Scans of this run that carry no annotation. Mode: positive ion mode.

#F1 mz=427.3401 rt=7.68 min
<mass>95.0753 97.1024 159.1120 161.1279 173.1002 187.1517 190.1700 191.1809 217.1984 221.1575 222.1127 223.1469 228.1796 234.9526 249.2350 253.1474 281.2220 287.2377 299.1221 310.1743 311.2415 331.2156 411.3140 411.3429 411.3732 425.3372 425.4094 427.3384</mass>
<abundance>44 57 55 42 70 49 40 41 43 58 57 47 65 51 59 43 46 57 42 43 40 40 65 72 76 87 39 999</abundance>

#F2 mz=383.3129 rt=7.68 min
<mass>123.0803 123.1154 133.0565 139.1002 161.1366 194.1117 219.1886 228.1709 239.2319 263.2056 285.2643 341.3265 344.3723 366.3544 367.2967 381.1039 381.3271 383.3126</mass>
<abundance>89 107 107 84 91 91 96 149 124 73 73 52 31 79 117 47 154 999</abundance>

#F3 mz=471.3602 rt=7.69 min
<mass>95.0720 109.0885 173.1245 181.1224 191.1798 215.1453 253.1900 265.1351 267.1760 292.0002 304.1848 309.2832 317.2133 326.2640 342.2050 344.3044 356.2899 423.3492 435.3519 437.3463 438.3834 449.9420 451.2356 453.3627 457.3676 469.3219 469.3492 471.3649</mass>
<abundance>198 185 229 282 242 286 242 189 198 185 238 273 233 251 224 185 233 198 185 449 180 211 176 519 260 431 493 999</abundance>

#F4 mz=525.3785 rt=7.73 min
<mass>111.1156 199.1477 207.1129 208.1365 211.0797 225.0816 247.0792 264.0879 281.2476 297.1873 313.2369 313.2768 319.1799 320.2505 337.0699 361.2817 407.2768 419.3455 439.3195 453.1815 481.3282 486.3183 506.3982 522.2826 523.1874 523.2549 523.3385 525.3755</mass>
<abundance>60 54 56 56 47 60 84 96 72 84 84 51 64 65 64 67 53 79 56 47 56 64 84 55 71 85 548 999</abundance>

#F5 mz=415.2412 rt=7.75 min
<mass>97.1054 111.1199 141.1517 145.0973 148.1236 170.1259 178.1286 187.1520 199.1358 227.0501 237.1457 241.2247 256.1490 258.1820 275.2230 309.2828 310.2190 310.2928 381.3298 395.3665 396.3781 397.3862 400.2343 412.3413 413.2242 413.3213 413.3828 415.2431</mass>
<abundance>96 124 122 91 115 111 159 111 76 87 83 76 83 133 80 143 78 163 258 82 87 102 78 107 98 211 113 999</abundance>

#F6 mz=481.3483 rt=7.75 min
<mass>97.1032 125.0909 171.1085 175.0925 180.9874 189.0999 201.1201 218.9801 227.0903 227.1239 237.1357 250.1339 257.2249 266.2332 288.6947 349.1008 357.1383 377.1339 415.2351 441.3812 442.3612 461.3174 463.4181 464.3675 479.3028 479.3481 479.4038 481.3474</mass>
<abundance>250 85 92 61 64 90 68 76 68 71 73 75 78 57 78 70 68 71 89 87 63 73 87 63 149 261 153 999</abundance>

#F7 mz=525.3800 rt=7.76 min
<mass>109.0605 161.1325 193.1108 195.1373 204.1716 207.1817 212.0787 214.1103 217.1495 227.0925 229.1779 243.1212 251.0535 263.9513 265.1279 267.1096 279.2538 337.0933 339.2901 387.1996 411.3478 447.2746 465.3380 495.3448 507.4510 522.3810 523.2859 523.3625</mass>
<abundance>72 48 50 86 42 61 51 63 54 53 54 62 50 58 46 85 50 59 72 53 46 45 68 43 50 93 308 999</abundance>

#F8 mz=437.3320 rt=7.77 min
<mass>96.0859 97.0990 141.0484 149.1036 163.1277 173.1273 175.1147 207.1256 214.0903 215.1711 230.2040 231.1457 274.1753 282.2322 311.2589 313.2236 325.7024 329.2711 378.2988 410.3506 417.2123 417.2927 417.3266 420.3357 434.3553 435.2158 435.2458 435.3488</mass>
<abundance>539 431 490 696 568 470 607 627 441 676 549 480 529 431 999 431 696 490 509 666 460 509 686 529 509 539 764 804</abundance>

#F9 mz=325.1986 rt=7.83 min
<mass>97.0985 106.9882 109.0911 125.0772 127.1708 161.1326 167.0666 187.1071 207.2024 225.0986 239.1971 253.1584 257.7823 265.2480 277.2818 292.9728 305.2748 307.1958 309.1759 309.2650 310.2852 323.1704 325.1988</mass>
<abundance>111 79 85 125 108 74 83 102 68 125 164 100 89 115 113 23 104 117 60 81 111 142 999</abundance>

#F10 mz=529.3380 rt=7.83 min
<mass>93.0768 123.1182 143.0718 178.0514 193.0529 195.0609 195.1278 197.0443 197.0770 223.0563 251.0537 252.1053 259.1013 269.0236 269.0681 315.2863 325.1301 326.1246 339.3025 353.1794 381.1158 381.1859 387.1390 391.3571 425.2694 455.2603 486.3581 527.2983</mass>
<abundance>208 164 164 184 160 256 167 225 331 460 999 167 249 341 549 188 283 259 232 242 177 491 218 177 191 228 222 245</abundance>

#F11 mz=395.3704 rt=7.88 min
<mass>95.0894 106.0715 108.0893 126.1414 135.1223 145.0824 159.1134 161.1383 163.9573 171.1105 171.1269 179.0049 181.0977 189.1549 215.1752 227.1779 245.2185 246.2393 251.1845 255.1948 262.2522 270.2198 299.2805 329.3316 340.2659 340.3170 355.3300 395.3679</mass>
<abundance>113 161 138 104 136 127 178 122 115 106 145 111 118 171 231 242 104 120 111 106 201 182 104 164 106 111 152 999</abundance>

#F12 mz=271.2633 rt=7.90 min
<mass>90.0633 103.0687 115.0848 159.1335 198.1518 233.2057</mass>
<abundance>999 816 605 563 492 310</abundance>

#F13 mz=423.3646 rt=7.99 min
<mass>95.0824 159.1117 163.1453 177.1529 180.9666 180.9888 194.1593 202.1673 229.2006 230.1732 231.1788 237.0619 244.1979 255.2229 257.2227 263.1290 267.2043 293.1053 311.1251 313.2232 349.1763 364.2956 405.3062 405.3463 406.3637 407.3251 421.2843 421.3203</mass>
<abundance>541 385 367 642 531 587 476 412 476 678 467 999 449 632 440 394 476 440 376 550 412 467 403 797 513 376 504 412</abundance>

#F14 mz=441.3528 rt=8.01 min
<mass>111.0810 119.0650 125.0615 141.1250 151.1051 161.0988 161.1310 187.1025 229.1538 229.1968 247.2531 257.2366 261.2080 279.2126 285.1683 311.2297 327.2006 355.2486 369.3029 386.3354 387.3044 394.3727 421.3528 425.3493 438.9684 439.2739 439.3477 441.3567</mass>
<abundance>201 180 103 147 180 152 152 133 122 218 133 120 180 147 180 133 106 147 133 133 109 152 272 400 122 182 231 999</abundance>

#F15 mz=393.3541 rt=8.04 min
<mass>83.0716 83.0892 95.0820 97.0664 111.1188 133.1030 137.1335 139.1488 145.1035 147.1190 159.1156 171.1170 175.1508 185.1413 192.1329 201.1640 215.1773 241.1968 245.2065 251.1848 252.1632 267.2091 295.1996 295.2391 375.3055 391.2959 391.3234 393.3517</mass>
<abundance>271 217 278 196 250 254 200 400 619 240 349 224 356 224 196 217 240 274 237 247 237 210 254 322 210 224 298 999</abundance>

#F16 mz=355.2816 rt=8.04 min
<mass>85.0635 117.0704 161.1234 209.1556 261.2010 265.2047 267.2112 279.2509 295.2957 302.2869 313.2996 319.3090 329.2850 331.2943 337.3041 337.3356 353.2473 353.3086</mass>
<abundance>818 542 333 666 228 371 419 381 419 390 428 314 361 999 114 476 247 828</abundance>

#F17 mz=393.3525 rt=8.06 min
<mass>95.0898 97.1007 107.0793 111.1181 119.0874 121.1070 131.0367 133.0959 139.1549 145.1018 157.0590 157.1024 159.1234 161.1304 173.1385 185.1344 199.1356 201.1679 213.1675 215.1806 227.1704 269.1773 270.2023 293.2127 309.2510 375.3643 376.2850 393.3583</mass>
<abundance>134 192 202 292 149 185 139 256 146 205 124 339 214 124 312 166 210 214 180 185 158 119 136 117 183 117 119 999</abundance>

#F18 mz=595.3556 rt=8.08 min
<mass>99.0435 117.0697 125.1016 137.1328 153.0772 161.1003 174.1064 199.1224 209.1159 229.1476 281.1424 293.1806 296.2683 311.3170 411.3457 425.2336 437.3140 438.3291 465.2049 497.3739 539.2836 540.2768 576.4608 578.4059 580.3380 590.8348 592.4771 593.3131</mass>
<abundance>274 434 371 371 337 285 479 251 297 417 320 331 251 280 354 337 302 400 263 257 999 291 280 291 400 251 405 365</abundance>

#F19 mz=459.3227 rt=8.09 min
<mass>133.0943 157.0998 173.1290 177.1641 191.1715 191.1854 204.1764 206.1744 271.1567 272.2095 284.1597 287.1853 295.2464 301.2252 394.3533 401.2704 411.3678 413.3686 423.3702 439.3143 439.3616 440.2841 440.3590 441.3807 457.2756 457.3182 457.3683 459.3161</mass>
<abundance>49 45 67 46 47 49 51 43 47 45 62 46 50 44 43 49 45 48 61 125 322 59 200 61 82 93 449 999</abundance>

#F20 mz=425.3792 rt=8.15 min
<mass>95.0863 109.0978 137.1321 147.1128 163.1267 177.1612 180.9934 189.1724 191.1803 203.1698 205.1912 207.1736 215.1723 217.1904 218.1868 231.2137 243.1900 245.2274 246.2267 259.2450 261.2271 271.2363 285.2581 337.2750 407.3638 408.3610 423.2938 423.3401</mass>
<abundance>611 316 182 245 182 472 284 277 351 292 962 258 234 810 188 336 303 490 247 186 197 227 221 201 999 234 238 310</abundance>

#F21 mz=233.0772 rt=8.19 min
<mass>82.1406 152.3438 168.1392 233.0767</mass>
<abundance>42 44 42 999</abundance>

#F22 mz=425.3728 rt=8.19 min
<mass>96.0900 105.0721 125.0610 135.0812 143.0734 163.1455 180.9967 188.1535 189.1644 191.1782 205.1954 217.1929 218.2070 229.1940 243.1823 245.2291 247.1660 249.1676 288.2372 311.2701 341.2775 407.3720 408.3574 409.3138 409.3488 423.2415 423.3230 425.3690</mass>
<abundance>109 113 232 96 409 202 196 103 291 202 235 202 96 127 103 180 137 97 125 118 97 358 113 216 149 102 210 999</abundance>

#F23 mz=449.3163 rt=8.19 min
<mass>163.1320 243.1444 249.1696 267.9608 273.1975 273.2635 321.9051 333.2732 336.0779 365.2453 392.4174 409.2824 411.3577 415.3387 432.3586 447.2669 447.2942 447.3316</mass>
<abundance>288 381 364 152 381 398 152 246 127 322 339 381 373 246 449 288 466 999</abundance>

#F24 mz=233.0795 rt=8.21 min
<mass>118.5949 168.5367 231.1397 233.0804</mass>
<abundance>50 50 154 999</abundance>

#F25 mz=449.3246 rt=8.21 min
<mass>115.0784 163.0777 173.1296 194.2114 197.0825 231.2057 239.1088 259.0148 262.9627 287.1371 288.2296 295.2377 310.7994 384.3206 387.3434 402.3550 411.3734 427.3322 429.3010 429.3350 429.4060 431.3969 434.3542 447.1705 447.2856 447.3259 447.3793 449.3197</mass>
<abundance>74 68 99 74 132 80 88 28 28 28 104 80 28 72 71 28 41 44 74 25 54 101 55 28 118 264 50 999</abundance>

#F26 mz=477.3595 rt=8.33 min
<mass>127.0809 133.0959 139.1402 143.1040 147.1192 153.1360 165.0869 165.1358 171.0647 183.1669 191.0148 197.1166 210.1151 254.1256 267.2460 300.0685 392.2116 437.3230 438.2689 445.2590 455.2991 455.3471 458.3905 459.3519 461.3991 475.3375 475.7443 477.3526</mass>
<abundance>41 30 69 49 75 46 35 44 34 30 48 29 44 20 25 20 29 28 25 30 25 27 34 31 22 152 19 999</abundance>

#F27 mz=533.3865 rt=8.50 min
<mass>95.0732 124.0911 152.1131 190.1173 192.1436 222.9697 233.0871 249.1419 253.1397 262.2413 266.2136 333.2148 412.3641 423.3437 436.3796 461.9244 473.3185 504.4554 516.4364 517.4041 527.1056 530.2533 531.3580 531.6308 533.3793</mass>
<abundance>26 24 35 32 28 31 12 28 26 27 29 23 22 25 14 6 18 23 37 27 7 18 46 17 999</abundance>

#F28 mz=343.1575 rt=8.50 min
<mass>97.0984 105.0343 107.0703 163.0552 163.0760 164.0778 167.1515 235.0465 297.0260 341.2008 341.2921</mass>
<abundance>57 289 130 232 999 330 122 49 130 140 130</abundance>

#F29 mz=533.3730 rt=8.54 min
<mass>99.0733 133.0814 157.1168 173.1284 185.1559 193.1195 201.1128 207.0654 233.1612 249.1045 249.1279 261.2181 275.1147 277.2132 295.1859 313.2150 349.2622 365.3403 412.3522 475.3465 489.3911 495.4094 496.3929 518.3663 531.3195 531.3700 531.4097 531.4355</mass>
<abundance>519 675 649 882 882 493 909 701 753 441 454 519 441 791 831 662 493 987 480 402 376 558 804 363 766 804 960 999</abundance>

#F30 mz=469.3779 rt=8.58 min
<mass>111.1162 135.1053 141.1288 155.1687 173.1130 372.0583 381.3796 411.2983 424.3695 431.3966 435.3532 449.4048 451.4245 452.4624 467.3522</mass>
<abundance>689 844 655 775 448 310 999 431 310 190 568 551 741 861 827</abundance>

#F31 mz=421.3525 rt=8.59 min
<mass>119.0609 145.1253 151.0926 162.9749 165.1053 173.1333 175.1509 177.1684 180.9912 195.1235 196.1267 217.1942 229.1718 243.1692 243.1922 247.1655 257.1808 284.1743 293.1046 294.1264 311.1394 315.2378 327.2794 349.1776 367.1992 400.8411 403.3800 405.3625</mass>
<abundance>417 468 417 392 335 455 607 348 999 341 461 594 423 543 373 367 398 360 461 354 430 329 335 474 449 329 335 398</abundance>

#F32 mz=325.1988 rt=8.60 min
<mass>95.0843 123.0805 213.0359 279.1438 284.2941 323.1910 325.1961</mass>
<abundance>47 136 94 127 136 185 999</abundance>

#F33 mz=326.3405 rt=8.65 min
<mass>102.0932 109.1034 144.1359 153.0578 209.1607 240.2513 271.2330 271.9450 326.3404</mass>
<abundance>106 81 123 89 102 89 72 30 999</abundance>

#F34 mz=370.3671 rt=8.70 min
<mass>107.0876 111.1202 158.9372 160.9226 209.1784 253.2531 317.3031 326.3065 337.3470 351.3517 352.3463 353.2844 353.3404 355.0670</mass>
<abundance>999 749 250 611 444 527 694 666 500 444 930 347 736 527</abundance>

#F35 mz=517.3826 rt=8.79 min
<mass>124.0918 191.1552 192.1296 193.8552 231.0980 233.1186 234.1178 235.1209 243.1776 251.1868 252.1104 311.1659 337.0592 341.1145 349.0718 376.3230 400.1872 411.4016 421.3538 421.7326 496.4732 502.3259 515.3301 515.3807 517.3898</mass>
<abundance>67 61 69 25 45 522 76 130 25 59 18 81 58 45 25 36 25 29 44 25 45 51 66 227 999</abundance>

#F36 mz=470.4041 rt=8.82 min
<mass>119.0858 125.1334 167.1093 171.1209 172.1149 177.1271 189.1187 189.1575 195.1488 196.1298 217.1549 241.1870 243.1502 253.2038 281.2283 289.2911 303.2953 318.7855 327.2580 411.3585 412.3625 429.2978 429.3748 430.2967 430.3798 430.6750 431.3871 447.3769</mass>
<abundance>50 55 38 40 35 37 91 49 47 47 64 46 36 34 51 38 56 44 40 163 40 64 999 55 281 37 59 87</abundance>

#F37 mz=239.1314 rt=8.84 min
<mass>84.0931 99.0643 99.0796 105.0332 117.0906 163.0774 164.0771 167.0975 208.0976</mass>
<abundance>46 109 157 129 121 999 238 137 131</abundance>

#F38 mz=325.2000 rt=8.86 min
<mass>113.0378 139.9942 150.8279 186.9033 191.0549 193.0697 197.1905 249.1338 269.1143 286.2198 311.1693 323.2333 325.1995</mass>
<abundance>139 258 43 26 91 129 29 120 146 124 81 67 999</abundance>

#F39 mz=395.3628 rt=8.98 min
<mass>79.0516 105.0518 105.0728 123.1155 133.1020 145.1034 146.1064 151.0708 159.1030 161.1438 163.1468 165.1450 174.1356 185.1071 215.1886 227.1834 238.1111 247.2399 253.2003 257.1057 285.2259 295.1606 337.1083 375.2690 377.2917 380.3872 393.3040 393.3410</mass>
<abundance>407 377 407 459 940 895 363 607 377 999 459 385 533 400 488 770 481 392 370 363 370 400 518 407 392 422 407 385</abundance>

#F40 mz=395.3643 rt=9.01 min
<mass>94.0319 109.1008 125.1162 133.1010 139.0702 141.1710 145.1049 147.1207 151.0884 159.1212 161.1272 173.1378 182.1274 195.1260 255.2046 261.2578 269.1714 277.1918 289.2887 325.2803 327.3069 329.3274 337.1031 378.3385 379.3974 393.3140 393.3563 395.3686</mass>
<abundance>119 112 104 231 121 144 121 119 129 136 125 176 112 144 199 106 123 170 223 136 108 110 112 210 112 206 229 999</abundance>

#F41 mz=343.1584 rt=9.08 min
<mass>105.0263 110.1048 157.0883 163.0773 163.9019 164.0742 165.1214 189.1246 241.1429 297.1264 323.2058 341.1827 341.3543</mass>
<abundance>175 95 102 999 80 307 52 125 87 157 97 37 140</abundance>

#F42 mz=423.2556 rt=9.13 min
<mass>95.0818 99.1150 101.0609 101.1002 113.1352 127.1573 149.1375 162.9795 177.1086 180.9866 191.1793 197.1815 199.0099 199.2297 205.2020 223.1497 224.2035 225.8435 255.0557 286.2224 327.2582 327.2836 333.2999 349.1486 367.1883 407.3583 418.0677 421.3432</mass>
<abundance>134 118 159 159 113 113 129 86 120 999 109 91 125 122 147 88 118 159 118 113 129 93 102 102 426 152 93 267</abundance>

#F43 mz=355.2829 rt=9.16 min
<mass>162.9751 214.2213 321.2026 326.1036 338.3450 353.1860 355.2821</mass>
<abundance>105 187 74 47 142 87 999</abundance>

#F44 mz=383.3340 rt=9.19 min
<mass>125.1299 139.1353 159.1076 163.1540 171.1123 185.1370 189.1046 189.1412 192.1914 211.1328 237.9399 247.2379 266.1845 270.2126 287.2435 289.1359 297.1038 303.2962 325.1724 328.2835 343.0243 347.0743 381.1398 381.3292 381.3720 383.3346</mass>
<abundance>102 128 83 50 106 106 75 77 56 70 32 99 117 101 126 66 93 70 66 84 77 32 97 110 47 999</abundance>

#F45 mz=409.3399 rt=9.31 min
<mass>112.9706 121.0925 124.1117 127.1346 131.9997 137.8602 147.0827 151.1488 161.1353 170.1068 189.1675 203.1805 205.1671 227.1819 247.2113 270.2317 298.2446 300.9866 319.2899 323.2329 407.2256 407.3734</mass>
<abundance>126 230 126 161 189 342 384 377 314 230 335 328 251 321 370 412 203 342 217 126 405 999</abundance>

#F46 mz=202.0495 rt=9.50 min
<mass>97.0530 187.0824 202.0524</mass>
<abundance>254 142 999</abundance>

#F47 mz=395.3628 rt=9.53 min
<mass>81.0658 85.0888 97.1038 137.1311 145.1018 159.1083 177.1142 193.2012 195.0887 196.1185 232.2136 242.1825 253.1937 261.0964 269.2203 275.2642 288.2708 301.2807 311.2667 333.2845 337.0550 337.1005 375.4146 377.3248 378.2956 378.3277 393.3894 395.3598</mass>
<abundance>239 195 151 142 234 154 127 168 157 112 133 151 118 148 115 121 118 216 307 130 157 355 180 556 157 139 269 999</abundance>

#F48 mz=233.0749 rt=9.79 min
<mass>121.1138 177.0425 187.1325 229.9804 233.0755</mass>
<abundance>25 60 111 74 999</abundance>

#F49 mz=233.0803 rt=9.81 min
<mass>215.1023 233.0809</mass>
<abundance>262 999</abundance>

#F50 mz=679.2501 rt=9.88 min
<mass>337.0091 337.1011 338.1113 365.1357 366.0511 366.1387 367.1417 677.5002</mass>
<abundance>26 451 102 999 22 189 32 30</abundance>

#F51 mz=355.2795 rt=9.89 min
<mass>148.9124 163.0876 222.0550 240.0633 279.2335 295.9104 311.7019 355.2831</mass>
<abundance>26 24 228 81 48 26 73 999</abundance>

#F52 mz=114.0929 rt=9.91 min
<mass>113.0374 114.0286 114.0898 114.4500</mass>
<abundance>130 130 999 50</abundance>

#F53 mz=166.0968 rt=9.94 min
<mass>99.0691 105.0356 107.0583 124.0869 125.0649 125.0821 148.0852 149.0791</mass>
<abundance>105 228 473 999 298 415 339 432</abundance>

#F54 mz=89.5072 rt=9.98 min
<mass>78.0016 79.0174 81.9411 86.9844 87.0026</mass>
<abundance>106 102 93 187 999</abundance>

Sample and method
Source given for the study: environmental samples
Mass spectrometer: maXis
Study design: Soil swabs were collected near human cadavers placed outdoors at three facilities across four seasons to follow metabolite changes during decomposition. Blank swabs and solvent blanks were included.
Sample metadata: method: reverse phase C18, positive ESI, maXis II; treatment: cadaver decomposition; material: soil swab near human cadaver; setting: temperate forest facility
Study: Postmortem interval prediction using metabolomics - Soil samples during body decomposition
